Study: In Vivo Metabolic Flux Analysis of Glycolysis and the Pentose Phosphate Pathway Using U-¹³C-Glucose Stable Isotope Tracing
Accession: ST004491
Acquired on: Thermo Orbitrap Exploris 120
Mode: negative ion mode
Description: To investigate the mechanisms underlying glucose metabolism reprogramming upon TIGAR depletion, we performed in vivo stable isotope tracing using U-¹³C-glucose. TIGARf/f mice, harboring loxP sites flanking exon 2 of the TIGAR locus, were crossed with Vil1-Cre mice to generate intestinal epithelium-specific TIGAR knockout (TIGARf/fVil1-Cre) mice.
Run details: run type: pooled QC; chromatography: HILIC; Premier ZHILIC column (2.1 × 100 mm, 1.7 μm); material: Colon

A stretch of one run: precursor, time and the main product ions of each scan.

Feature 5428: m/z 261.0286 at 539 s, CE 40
No.,m/z,Abund
1,202.0788,1000
2,203.0871,953
3,201.0709,262
4,219.0189,207
5,177.0079,122
6,203.0520,35

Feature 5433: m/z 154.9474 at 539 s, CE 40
No.,m/z,Abund
1,126.8458,1000
2,148.4400,968

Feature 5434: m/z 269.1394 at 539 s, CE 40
No.,m/z,Abund
1,202.0788,1000
2,203.0872,867
3,201.0720,306
4,72.9934,111
5,202.1026,33

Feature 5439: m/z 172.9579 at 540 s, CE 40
No.,m/z,Abund
1,155.9471,1000
2,64.0752,57
3,107.7937,53
4,94.7000,53
5,117.7477,52
6,96.2872,52
7,160.8290,47

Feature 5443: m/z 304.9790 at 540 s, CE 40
No.,m/z,Abund
1,202.0788,1000
2,203.0871,993
3,201.0716,305
4,304.9802,82
5,162.9156,76
6,59.0141,57
7,85.0296,46
8,200.9315,45
9,177.9030,44
10,226.1864,36

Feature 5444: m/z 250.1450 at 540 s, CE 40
No.,m/z,Abund
1,202.0788,1000
2,203.0870,904
3,250.1457,362
4,201.0714,327
5,85.9369,35
6,242.8588,35
7,220.1215,34
8,57.9140,32

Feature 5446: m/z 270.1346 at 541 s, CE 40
No.,m/z,Abund
1,202.0788,1000
2,203.0866,915
3,201.0717,332
4,270.1346,145
5,139.0767,57
6,223.1333,56
7,138.0696,49
8,183.0663,44
9,195.1392,42

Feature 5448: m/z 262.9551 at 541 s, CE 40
No.,m/z,Abund
1,202.0788,1000
2,203.0870,830
3,201.0714,273
4,59.0140,179
5,141.0177,82
6,202.1029,53
7,224.2775,38
8,221.0169,31

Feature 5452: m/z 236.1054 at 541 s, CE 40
No.,m/z,Abund
1,202.0788,1000
2,203.0868,959
3,201.0718,230
4,59.0137,225
5,236.1058,153
6,177.0926,91
7,194.9825,84
8,192.1155,40
9,223.9359,34

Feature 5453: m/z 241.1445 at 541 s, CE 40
No.,m/z,Abund
1,202.0788,1000
2,203.0868,806
3,201.0714,288
4,197.1551,104
5,225.0262,52
6,61.9886,39
7,189.8592,34

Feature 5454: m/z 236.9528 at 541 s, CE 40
No.,m/z,Abund
1,194.9821,1000
2,202.0788,642
3,203.0870,575
4,116.9287,278
5,201.0720,211
6,59.0139,143
7,152.9716,63
8,176.9709,56
9,132.9819,36
10,150.9921,35

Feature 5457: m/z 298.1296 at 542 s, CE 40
No.,m/z,Abund
1,203.0868,1000
2,202.0788,920
3,201.0714,324
4,298.1282,222

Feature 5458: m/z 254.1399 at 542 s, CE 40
No.,m/z,Abund
1,202.0788,1000
2,203.0869,990
3,201.0710,347
4,180.0668,267
5,254.1400,125
6,167.0717,111
7,197.0693,73
8,202.1027,53
9,244.8313,42
10,91.9317,42

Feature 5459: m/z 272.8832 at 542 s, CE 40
No.,m/z,Abund
1,202.0788,1000
2,203.0869,917
3,116.9285,633
4,201.0714,347
5,272.8828,170
6,229.1596,52
7,85.9630,38
8,267.9174,37

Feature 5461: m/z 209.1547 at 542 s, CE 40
No.,m/z,Abund
1,202.0788,1000
2,203.0869,999
3,209.1548,503
4,201.0721,310
5,183.1756,47
6,163.1977,32

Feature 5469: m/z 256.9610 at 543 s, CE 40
No.,m/z,Abund
1,202.0788,1000
2,203.0869,920
3,201.0718,271
4,238.9513,124
5,256.9606,101
6,214.9155,39
7,229.1586,34
8,72.9931,33
9,93.9263,32

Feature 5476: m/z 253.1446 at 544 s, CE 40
No.,m/z,Abund
1,203.0873,1000
2,202.0788,999
3,201.0719,313
4,209.1546,259
5,253.1443,43
6,221.1002,36
7,65.9126,36

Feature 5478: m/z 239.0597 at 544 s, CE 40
No.,m/z,Abund
1,202.0788,1000
2,203.0868,892
3,223.0285,409
4,201.0717,246
5,196.9789,206
6,91.0223,45
7,220.0879,34

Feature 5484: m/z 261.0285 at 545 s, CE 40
No.,m/z,Abund
1,202.0788,1000
2,203.0869,954
3,201.0717,248
4,219.0186,187
5,177.0075,119
6,261.0285,49
7,155.8177,34
8,158.9969,34
9,59.0143,32

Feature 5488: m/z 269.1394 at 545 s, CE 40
No.,m/z,Abund
1,202.0788,1000
2,203.0865,897
3,201.0710,288
4,72.9931,101
5,269.1385,36

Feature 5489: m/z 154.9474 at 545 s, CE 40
No.,m/z,Abund
1,145.0145,1000
2,65.2767,951

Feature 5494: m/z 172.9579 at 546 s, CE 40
No.,m/z,Abund
1,155.9470,1000
2,166.6302,68
3,74.9888,68
4,64.0910,62
5,114.4174,62
6,168.4549,58
7,60.3278,56
8,119.3593,54

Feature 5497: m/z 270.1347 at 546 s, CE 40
No.,m/z,Abund
1,202.0788,1000
2,203.0871,909
3,201.0725,229
4,270.1353,70
5,138.0684,31

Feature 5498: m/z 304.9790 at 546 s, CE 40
No.,m/z,Abund
1,202.0788,1000
2,203.0870,901
3,201.0717,313
4,304.9807,72
5,162.9163,56
6,85.0294,44
7,218.9427,38
8,177.9047,33

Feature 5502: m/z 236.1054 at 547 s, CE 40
No.,m/z,Abund
1,202.0788,1000
2,203.0871,878
3,201.0716,274
4,59.0139,165
5,236.1045,130
6,177.0918,53
7,192.1156,44
8,194.9810,40
9,116.9284,34
10,102.8912,30

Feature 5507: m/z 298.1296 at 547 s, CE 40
No.,m/z,Abund
1,202.0788,1000
2,203.0870,999
3,201.0718,296
4,298.1290,162
5,82.1130,31
6,154.1721,31

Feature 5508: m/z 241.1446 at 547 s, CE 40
No.,m/z,Abund
1,203.0871,1000
2,202.0788,909
3,201.0714,345
4,197.1555,88
5,225.0263,74
6,61.9888,40
7,203.0518,34

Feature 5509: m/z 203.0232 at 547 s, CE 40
No.,m/z,Abund
1,59.0139,1000
2,201.0715,985
3,68.0858,108
4,141.1271,98

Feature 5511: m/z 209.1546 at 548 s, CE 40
No.,m/z,Abund
1,203.0867,1000
2,202.0788,835
3,209.1550,394
4,201.0715,299
5,61.9884,49
6,121.0290,33

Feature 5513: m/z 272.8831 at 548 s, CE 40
No.,m/z,Abund
1,203.0869,1000
2,202.0788,948
3,116.9287,339
4,201.0715,315
5,272.8849,90
6,229.1610,47

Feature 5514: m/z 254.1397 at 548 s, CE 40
No.,m/z,Abund
1,203.0869,1000
2,202.0788,938
3,201.0718,279
4,180.0668,205
5,254.1397,140
6,167.0714,84
7,203.0524,31
8,210.1587,31

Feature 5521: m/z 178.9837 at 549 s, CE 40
No.,m/z,Abund
1,178.9841,1000
2,87.0088,262
3,161.0455,225
4,154.9481,103

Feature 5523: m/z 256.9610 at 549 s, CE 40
No.,m/z,Abund
1,203.0871,1000
2,202.0788,966
3,201.0715,257
4,256.9626,132
5,238.9510,114
6,214.9147,34

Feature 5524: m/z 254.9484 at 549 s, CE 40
No.,m/z,Abund
1,202.0788,1000
2,203.0868,886
3,201.0717,319
4,154.9473,205
5,194.9273,83
6,172.9580,68
7,254.9451,43
8,236.9378,35
9,176.9277,34

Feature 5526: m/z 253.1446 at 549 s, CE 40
No.,m/z,Abund
1,202.0788,1000
2,203.0867,943
3,201.0713,334
4,209.1545,231

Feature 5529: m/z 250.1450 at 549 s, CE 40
No.,m/z,Abund
1,202.0788,1000
2,203.0870,943
3,201.0714,321
4,250.1454,275
5,152.0851,31

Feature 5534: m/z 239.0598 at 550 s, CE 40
No.,m/z,Abund
1,203.0870,1000
2,202.0788,966
3,223.0279,426
4,201.0711,286
5,196.9790,211
6,116.9288,35
7,59.0141,32

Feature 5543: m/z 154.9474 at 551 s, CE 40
No.,m/z,Abund
1,61.9341,1000
2,116.4371,967
3,51.7059,967

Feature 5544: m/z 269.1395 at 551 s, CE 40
No.,m/z,Abund
1,202.0788,1000
2,203.0868,925
3,201.0716,335
4,72.9932,95
5,127.0612,38
6,269.1379,33

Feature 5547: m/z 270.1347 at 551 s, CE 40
No.,m/z,Abund
1,203.0866,1000
2,202.0788,974
3,201.0715,286
4,270.1356,86
5,139.0764,45
6,222.1240,36
7,147.0051,31

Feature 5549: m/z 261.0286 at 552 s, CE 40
No.,m/z,Abund
1,202.0788,1000
2,203.0870,814
3,201.0720,263
4,219.0179,199
5,177.0077,113
6,175.8138,39
7,261.0266,38
8,97.9282,34
9,116.1225,31
10,89.0240,30

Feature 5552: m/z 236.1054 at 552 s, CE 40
No.,m/z,Abund
1,202.0788,1000
2,203.0870,870
3,201.0717,270
4,236.1051,167
5,59.0140,139
6,194.9823,58
7,192.1156,51
8,177.0917,49
9,116.9285,34

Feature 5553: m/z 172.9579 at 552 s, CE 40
No.,m/z,Abund
1,155.9473,1000
2,96.9027,70
3,127.4591,67
4,152.0211,59
5,51.3097,58

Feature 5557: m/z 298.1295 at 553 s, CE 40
No.,m/z,Abund
1,202.0788,1000
2,203.0873,896
3,201.0718,321
4,298.1306,122
5,151.0767,42
6,132.1120,33

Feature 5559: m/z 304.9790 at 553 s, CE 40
No.,m/z,Abund
1,202.0788,1000
2,203.0872,920
3,201.0715,290
4,304.9795,66
5,59.0139,63
6,162.9157,53
7,112.0357,31

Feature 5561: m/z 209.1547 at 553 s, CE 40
No.,m/z,Abund
1,203.0865,1000
2,202.0788,998
3,209.1549,578
4,201.0720,322
5,61.9886,59

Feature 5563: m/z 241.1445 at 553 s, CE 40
No.,m/z,Abund
1,203.0869,1000
2,202.0788,990
3,201.0713,245
4,197.1546,101
5,225.0251,65

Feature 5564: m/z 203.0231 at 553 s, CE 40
No.,m/z,Abund
1,201.0720,1000
2,59.0140,928
3,203.0246,156

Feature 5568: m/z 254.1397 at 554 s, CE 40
No.,m/z,Abund
1,202.0788,1000
2,203.0872,927
3,201.0710,267
4,180.0667,259
5,254.1400,156
6,167.0721,128
7,197.0702,55
8,210.1574,39

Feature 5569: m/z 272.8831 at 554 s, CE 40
No.,m/z,Abund
1,202.0788,1000
2,203.0867,851
3,116.9287,335
4,201.0727,186
5,272.8835,85

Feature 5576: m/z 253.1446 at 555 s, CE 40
No.,m/z,Abund
1,202.0788,1000
2,203.0869,969
3,201.0720,291
4,209.1548,259
5,90.9317,31

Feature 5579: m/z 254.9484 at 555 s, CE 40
No.,m/z,Abund
1,202.0788,1000
2,203.0869,902
3,201.0712,288
4,154.9475,211
5,172.9579,133
6,194.9273,115
7,236.9385,70
8,212.9375,38

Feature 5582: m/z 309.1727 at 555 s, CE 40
No.,m/z,Abund
1,202.0788,1000
2,203.0871,910
3,201.0717,365
4,309.1747,346
5,96.9603,203
6,192.9040,54
7,105.0916,30

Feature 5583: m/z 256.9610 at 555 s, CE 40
No.,m/z,Abund
1,202.0788,1000
2,203.0872,901
3,201.0712,329
4,256.9617,136
5,238.9521,100
6,214.9131,33

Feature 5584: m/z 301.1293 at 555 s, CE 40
No.,m/z,Abund
1,202.0788,1000
2,203.0871,892
3,201.0718,314
4,218.9776,55
5,202.1030,51
6,219.1133,34

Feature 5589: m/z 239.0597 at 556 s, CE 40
No.,m/z,Abund
1,203.0868,1000
2,202.0788,995
3,223.0283,483
4,201.0714,301
5,196.9793,266
6,59.0140,49
7,91.0222,46
8,195.1394,41
9,203.0513,33

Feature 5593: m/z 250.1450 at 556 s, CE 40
No.,m/z,Abund
1,202.0788,1000
2,203.0870,856
3,201.0714,301
4,250.1460,295
5,202.0537,33

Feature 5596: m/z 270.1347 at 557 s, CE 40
No.,m/z,Abund
1,202.0788,1000
2,203.0867,926
3,201.0714,250
4,270.1356,108
5,139.0760,37
6,223.1344,34
7,79.0358,31
8,203.0345,30

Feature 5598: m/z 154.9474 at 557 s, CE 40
No.,m/z,Abund
1,109.0263,1000
2,103.8758,691

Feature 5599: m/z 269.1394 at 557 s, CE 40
No.,m/z,Abund
1,202.0788,1000
2,203.0870,945
3,201.0716,275
4,72.9933,80

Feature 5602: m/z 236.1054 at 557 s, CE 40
No.,m/z,Abund
1,202.0788,1000
2,203.0868,875
3,201.0723,257
4,236.1058,148
5,59.0140,129
6,177.0921,99
7,192.1160,53
8,194.9836,36
9,114.9887,31

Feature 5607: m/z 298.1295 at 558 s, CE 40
No.,m/z,Abund
1,202.0788,1000
2,203.0870,939
3,201.0712,276
4,298.1285,159
5,151.0766,33
6,125.0216,32

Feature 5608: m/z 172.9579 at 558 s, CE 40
No.,m/z,Abund
1,155.9469,1000
2,153.9991,57
3,155.3510,54
4,77.6136,51
5,99.6738,49
6,75.7752,49

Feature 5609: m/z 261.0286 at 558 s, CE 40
No.,m/z,Abund
1,202.0788,1000
2,203.0869,853
3,201.0709,309
4,219.0177,204
5,177.0081,79
6,158.9954,37

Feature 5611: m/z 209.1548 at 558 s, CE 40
No.,m/z,Abund
1,202.0788,1000
2,203.0869,912
3,209.1544,631
4,201.0715,308
5,61.9885,68

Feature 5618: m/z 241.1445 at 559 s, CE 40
No.,m/z,Abund
1,202.0788,1000
2,203.0865,928
3,201.0716,254
4,197.1549,97
5,64.9058,37
6,63.0018,36
7,145.0473,34
8,163.8931,33
9,143.1062,32
10,125.8835,31

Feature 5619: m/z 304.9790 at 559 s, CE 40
No.,m/z,Abund
1,202.0788,1000
2,203.0866,882
3,201.0705,319
4,304.9811,93
5,162.9161,66
6,141.0169,49
7,59.0139,45
8,78.8823,32
9,126.8269,32
10,185.0399,30

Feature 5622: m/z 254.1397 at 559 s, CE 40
No.,m/z,Abund
1,202.0788,1000
2,203.0868,943
3,180.0670,323
4,201.0714,299
5,254.1401,220
6,167.0722,121
7,197.0703,45
8,126.8614,35

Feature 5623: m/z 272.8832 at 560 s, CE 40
No.,m/z,Abund
1,202.0788,1000
2,203.0867,916
3,116.9285,324
4,201.0721,195
5,272.8837,100
6,229.1598,88
7,252.7633,34
8,178.9540,34

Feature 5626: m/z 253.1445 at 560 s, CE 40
No.,m/z,Abund
1,202.0788,1000
2,203.0869,822
3,209.1548,324
4,201.0719,241
5,202.1030,60
6,210.9603,37
7,96.9696,35
8,115.0240,32

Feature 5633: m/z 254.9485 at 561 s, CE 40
No.,m/z,Abund
1,203.0869,1000
2,202.0788,913
3,201.0714,383
4,154.9476,172
5,194.9274,126
6,172.9579,116
7,254.9479,98
8,236.9374,91
9,192.9478,52
10,134.0333,39

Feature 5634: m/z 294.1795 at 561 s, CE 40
No.,m/z,Abund
1,203.0866,1000
2,202.0788,975
3,201.0712,277
4,222.1586,84
5,294.1808,79
6,96.9604,60
7,221.1524,45
8,275.8788,38
9,212.0110,36
10,289.2392,32

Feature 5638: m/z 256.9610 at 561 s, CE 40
No.,m/z,Abund
1,203.0870,1000
2,202.0788,985
3,201.0715,364
4,256.9615,117
5,238.9508,83
6,203.0527,32

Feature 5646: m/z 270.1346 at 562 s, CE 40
No.,m/z,Abund
1,202.0788,1000
2,203.0868,827
3,201.0713,283
4,270.1357,60
5,203.1107,47
6,202.1027,46
7,183.0677,30

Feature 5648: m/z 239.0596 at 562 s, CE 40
No.,m/z,Abund
1,202.0788,1000
2,203.0871,952
3,223.0284,469
4,201.0718,289
5,196.9802,218
6,59.0139,58
7,116.9290,37
8,61.9885,32
9,118.9268,31

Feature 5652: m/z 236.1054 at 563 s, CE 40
No.,m/z,Abund
1,202.0788,1000
2,203.0871,960
3,201.0717,286
4,236.1048,145
5,59.0140,139
6,192.1157,52
7,194.9822,47
8,177.0927,46

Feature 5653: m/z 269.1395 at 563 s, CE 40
No.,m/z,Abund
1,202.0788,1000
2,203.0870,966
3,201.0713,325
4,72.9933,110
5,269.1385,33
6,187.8641,31

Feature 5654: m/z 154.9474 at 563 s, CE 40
No.,m/z,Abund
1,92.7602,1000
2,66.5495,748
3,57.6351,745
4,124.6009,743
5,68.6552,680
6,144.8335,676

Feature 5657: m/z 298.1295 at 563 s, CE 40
No.,m/z,Abund
1,203.0870,1000
2,202.0788,951
3,201.0712,313
4,298.1302,108
5,202.1029,47
6,203.0509,37

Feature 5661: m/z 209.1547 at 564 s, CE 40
No.,m/z,Abund
1,202.0788,1000
2,203.0869,883
3,209.1547,515
4,201.0714,234
5,183.1756,38
6,61.9883,32

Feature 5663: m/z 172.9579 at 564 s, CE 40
No.,m/z,Abund
1,155.9471,1000
2,52.6701,55
3,86.4925,54
4,51.2864,50
5,103.2884,49
6,75.1918,49
7,118.5278,47
8,62.4002,46

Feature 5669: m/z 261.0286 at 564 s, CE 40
No.,m/z,Abund
1,202.0788,1000
2,203.0871,884
3,201.0717,322
4,219.0192,122
5,177.0078,62
6,202.1030,50
7,261.0296,48

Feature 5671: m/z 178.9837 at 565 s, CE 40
No.,m/z,Abund
1,178.9841,1000
2,161.0460,286
3,87.0091,262
4,59.0141,156
5,85.0299,132
6,99.0091,113
7,154.9474,112
8,54.8935,92

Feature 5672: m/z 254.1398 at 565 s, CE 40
No.,m/z,Abund
1,202.0788,1000
2,203.0868,957
3,180.0666,314
4,201.0718,266
5,254.1406,123
6,167.0722,94
7,210.1583,46
8,202.9746,33

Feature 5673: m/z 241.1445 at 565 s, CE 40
No.,m/z,Abund
1,202.0788,1000
2,203.0872,954
3,201.0725,271
4,197.1557,107
5,225.0269,61

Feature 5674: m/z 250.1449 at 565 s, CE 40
No.,m/z,Abund
1,202.0788,1000
2,203.0870,947
3,201.0713,329
4,250.1445,280

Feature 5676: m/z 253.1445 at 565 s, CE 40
No.,m/z,Abund
1,202.0788,1000
2,203.0869,928
3,201.0716,260
4,209.1550,230

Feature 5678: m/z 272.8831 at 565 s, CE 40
No.,m/z,Abund
1,202.0788,1000
2,203.0869,929
3,116.9286,302
4,201.0713,277
5,272.8823,66
6,229.1604,44
7,194.9819,42

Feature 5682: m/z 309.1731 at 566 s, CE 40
No.,m/z,Abund
1,203.0868,1000
2,202.0788,983
3,201.0714,337
4,309.1756,272
5,96.9605,142
6,202.1030,49
7,180.0813,32

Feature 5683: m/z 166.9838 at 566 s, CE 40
No.,m/z,Abund
1,166.9838,1000
2,148.9731,983
3,68.9960,182
4,85.0300,156

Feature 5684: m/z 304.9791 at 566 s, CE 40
No.,m/z,Abund
1,203.0869,1000
2,202.0788,991
3,201.0716,313
4,304.9796,72
5,162.9166,44
6,59.0139,43
7,177.9039,39
8,85.0297,32
9,254.7679,30

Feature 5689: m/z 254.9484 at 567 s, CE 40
No.,m/z,Abund
1,202.0788,1000
2,203.0868,801
3,201.0712,325
4,154.9473,274
5,194.9259,183
6,172.9578,131
7,254.9483,114
8,236.9381,79
9,212.9368,58
10,202.0560,58

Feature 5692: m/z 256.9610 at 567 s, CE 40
No.,m/z,Abund
1,203.0867,1000
2,202.0788,992
3,201.0713,242
4,238.9515,147
5,256.9612,134
6,214.9134,58

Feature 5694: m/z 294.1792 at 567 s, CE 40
No.,m/z,Abund
1,202.0788,1000
2,203.0868,911
3,201.0725,222
4,222.1583,97
5,275.8817,59
6,221.1508,51
7,237.1096,50
8,76.1042,34

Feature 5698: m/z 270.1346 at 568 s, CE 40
No.,m/z,Abund
1,202.0788,1000
2,203.0870,960
3,201.0717,239
4,270.1350,100
5,139.0760,51
6,223.1335,42
7,138.0689,40
8,262.1012,33
9,155.9204,32

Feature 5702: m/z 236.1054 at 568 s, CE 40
No.,m/z,Abund
1,202.0788,1000
2,203.0873,789
3,201.0717,271
4,59.0139,224
5,236.1051,189
6,177.0926,112
7,202.1028,61
8,194.9821,56
9,116.9285,37
10,192.1180,34

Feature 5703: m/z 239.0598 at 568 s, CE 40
No.,m/z,Abund
1,202.0788,1000
2,203.0868,961
3,223.0285,587
4,196.9796,326
5,201.0712,313
6,59.0140,75
7,91.0220,54
8,74.9908,46
9,111.9388,40
10,116.9289,39

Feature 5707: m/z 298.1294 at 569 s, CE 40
No.,m/z,Abund
1,203.0863,1000
2,202.0788,958
3,201.0719,311
4,298.1298,159
5,202.0557,59
6,250.1425,40
7,57.9323,37
8,163.0383,34

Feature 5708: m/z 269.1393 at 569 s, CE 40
No.,m/z,Abund
1,202.0788,1000
2,203.0873,972
3,201.0719,293
4,72.9932,183
5,179.2114,41
6,196.0891,39

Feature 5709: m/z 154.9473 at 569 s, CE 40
No.,m/z,Abund
1,69.4046,1000
2,108.2020,806
3,98.5767,779
